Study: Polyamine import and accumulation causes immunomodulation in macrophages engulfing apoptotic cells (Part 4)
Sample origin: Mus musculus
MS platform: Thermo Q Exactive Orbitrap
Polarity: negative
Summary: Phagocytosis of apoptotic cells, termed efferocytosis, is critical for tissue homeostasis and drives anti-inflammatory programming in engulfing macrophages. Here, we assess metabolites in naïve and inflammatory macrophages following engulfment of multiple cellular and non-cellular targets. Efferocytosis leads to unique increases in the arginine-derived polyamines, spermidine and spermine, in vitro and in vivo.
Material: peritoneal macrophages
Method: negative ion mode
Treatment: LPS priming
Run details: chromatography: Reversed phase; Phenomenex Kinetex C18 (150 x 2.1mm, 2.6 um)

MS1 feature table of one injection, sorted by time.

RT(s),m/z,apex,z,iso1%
81,112.022,6.7e3,-,-
81,160.891,3.2e4,-,-
81,112.026,7.8e3,-,-
81,126.038,7.5e3,-,-
81,144.073,6.9e3,-,-
82,141.022,1.4e4,-,-
82,165.018,7.0e3,-,-
82,122.966,1.6e4,-,-
82,200.944,6.8e3,-,-
82,157.024,6.8e3,-,-
82,214.939,6.3e3,-,-
82,167.996,5.8e3,-,-
83,144.110,7.6e3,-,-
83,189.978,6.2e3,-,-
83,73.015,8.4e4,-,-
83,145.050,1.5e4,-,-
83,88.986,9.8e3,-,-
83,149.023,6.2e3,-,-
83,83.995,5.7e3,-,-
84,178.962,8.2e3,-,-
84,137.071,6.5e3,-,-
85,142.061,8.3e3,-,-
85,126.038,7.0e3,-,-
86,159.893,3.0e4,-,-
86,112.988,1.3e4,-,-
86,164.963,1.1e4,-,-
86,103.017,1.0e4,-,-
86,167.045,7.3e3,-,-
86,109.022,6.5e3,-,-
86,148.039,5.7e3,-,-
86,169.011,5.5e3,-,-
86,118.925,7.5e4,-,-
86,166.956,1.4e4,-,-
87,116.923,2.0e4,-,-
87,130.013,8.2e3,-,-
87,184.967,8.0e3,-,-
87,151.039,7.2e3,-,-
88,194.905,6.1e4,-,-
88,96.959,5.5e4,-,-
88,156.920,3.8e4,-,-
88,156.894,2.8e4,-,-
88,178.902,2.3e4,-,-
88,138.018,1.7e4,-,-
88,195.905,1.0e4,-,-
88,85.984,7.8e3,-,-
88,144.110,7.7e3,-,-
88,200.910,6.6e3,-,-
88,100.984,1.2e5,-,-
88,134.972,8.4e4,-,-
88,76.968,2.0e4,-,-
88,95.979,1.9e4,-,-
88,116.932,1.8e4,-,-
88,145.050,1.8e4,-,-
88,144.974,1.3e4,-,-
88,101.979,1.0e4,-,-
88,85.993,6.7e3,-,-
89,118.941,1.3e4,-,-
89,112.026,8.9e3,-,-
89,115.022,7.5e3,-,-
89,92.010,7.6e3,-,-
90,109.998,7.5e3,-,-
90,165.018,6.0e3,-,-
91,116.923,1.9e4,-,-
91,132.899,1.8e4,-,-
91,96.976,1.4e4,-,-
91,252.925,1.1e4,-,-
91,189.077,6.4e3,-,-
91,136.890,1.0e5,-,-
91,132.922,2.3e4,-,-
91,125.059,6.9e3,-,-
91,97.011,5.0e3,-,-
92,172.957,2.9e4,-,-
92,212.932,6.9e3,-,-
92,161.099,8.2e3,-,-
92,197.042,7.9e3,-,-
92,157.024,6.2e3,-,-
93,135.893,3.5e4,-,-
93,119.945,9.7e3,-,-
93,116.985,7.7e3,-,-
93,178.962,6.2e3,-,-
93,200.968,9.5e3,-,-
93,117.986,5.6e3,-,-
94,90.970,1.9e4,-,-
94,171.001,7.6e3,-,-
94,150.888,7.3e3,-,-
94,108.936,6.5e3,-,-
94,239.077,6.2e3,-,-
94,156.942,5.7e3,-,-
94,132.980,3.7e4,-,-
94,156.000,1.0e4,-,-
94,76.011,9.0e3,-,-
94,117.037,8.5e3,-,-
94,93.995,8.0e3,-,-
94,154.025,7.3e3,-,-
95,137.890,1.2e4,-,-
95,216.853,8.9e3,-,-
95,131.000,7.0e3,-,-
95,71.049,5.6e3,-,-
95,131.033,1.9e4,-,-
95,143.034,1.3e4,-,-
95,238.953,9.6e3,-,-
95,159.014,9.4e3,-,-
95,135.970,8.5e3,-,-
96,145.051,1.5e4,-,-
96,103.017,9.1e3,-,-
96,126.934,6.0e3,-,-
96,86.006,5.9e3,-,-
96,184.937,6.7e3,-,-
96,148.039,6.0e3,-,-
97,136.931,1.8e4,-,-
97,96.044,9.0e3,-,-
97,212.932,6.8e3,-,-
97,163.951,8.9e3,-,-
97,88.047,8.8e3,-,-
97,154.989,7.3e3,-,-
97,133.981,6.7e3,-,-
97,85.998,1.4e4,-,-
97,294.935,8.3e3,-,-
97,138.928,7.0e3,-,-
97,118.028,6.9e3,-,-
97,196.942,6.9e3,-,-
98,174.991,1.0e5,-,-
98,118.965,9.6e4,-,-
98,118.925,7.1e4,-,-
98,116.924,1.9e4,-,-
98,186.953,1.4e4,-,-
98,150.947,8.2e3,-,-
98,127.005,7.6e3,-,-
98,222.976,6.9e3,-,-
98,228.964,3.5e4,-,-
98,214.948,3.4e4,-,-
98,178.942,2.3e4,-,-
98,192.964,1.6e4,-,-
98,144.998,1.5e4,-,-
98,224.937,1.1e4,-,-
98,176.949,1.0e4,-,-
98,116.920,9.5e3,-,-
98,175.963,9.4e3,-,-
98,155.960,6.9e3,-,-
98,101.982,6.6e3,-,-
99,172.993,5.1e4,-,-
99,146.964,2.7e4,-,-
99,164.926,2.5e4,-,-
99,189.974,2.4e4,-,-
99,162.933,8.5e3,-,-
99,106.927,7.3e3,-,-
99,213.185,6.7e3,-,-
99,90.018,5.4e4,-,-
99,106.013,1.8e4,-,-
99,89.994,1.4e4,-,-
99,159.938,9.6e3,-,-
99,176.969,8.3e3,-,-
100,130.982,1.4e4,-,-
100,75.027,1.2e4,-,-
100,203.982,1.1e4,-,-
100,189.966,1.1e4,-,-
100,190.928,9.3e3,-,-
100,155.106,5.7e3,-,-
100,72.992,1.5e5,-,-
100,242.979,2.1e4,-,-
100,221.957,2.0e4,-,-
100,206.943,1.9e4,-,-
100,99.027,1.8e4,-,-
100,132.029,1.6e4,-,-
100,206.979,1.5e4,-,-
100,166.923,7.7e3,-,-
101,201.025,6.7e4,1,14
101,187.009,6.4e4,-,-
101,220.959,3.5e4,-,-
101,158.977,3.2e4,-,-
101,236.971,2.7e4,-,-
101,117.029,2.0e4,-,-
101,116.932,1.7e4,-,-
101,222.955,1.5e4,-,-
101,220.995,1.4e4,-,-
101,160.938,1.4e4,-,-
101,116.053,1.4e4,-,-
101,131.045,1.3e4,-,-
101,310.967,1.0e4,-,-
101,282.936,1.8e4,-,-
101,114.037,1.3e4,-,-
101,118.013,1.3e4,-,-
101,310.931,1.1e4,-,-
101,102.063,8.4e3,-,-
101,178.948,8.4e3,-,-
102,256.959,6.6e4,-,-
102,242.943,4.1e4,-,-
102,324.946,2.6e4,-,-
102,116.933,1.9e4,-,-
102,296.951,1.7e4,-,-
102,189.978,1.5e4,-,-
102,219.175,1.2e4,-,-
102,299.006,4.1e4,-,-
102,187.991,2.9e4,-,-
102,338.962,2.4e4,-,-
102,177.967,1.6e4,-,-
102,150.998,1.4e5,-,-
102,85.028,1.3e5,-,-
102,284.990,6.2e4,-,-
102,229.144,5.3e4,-,-
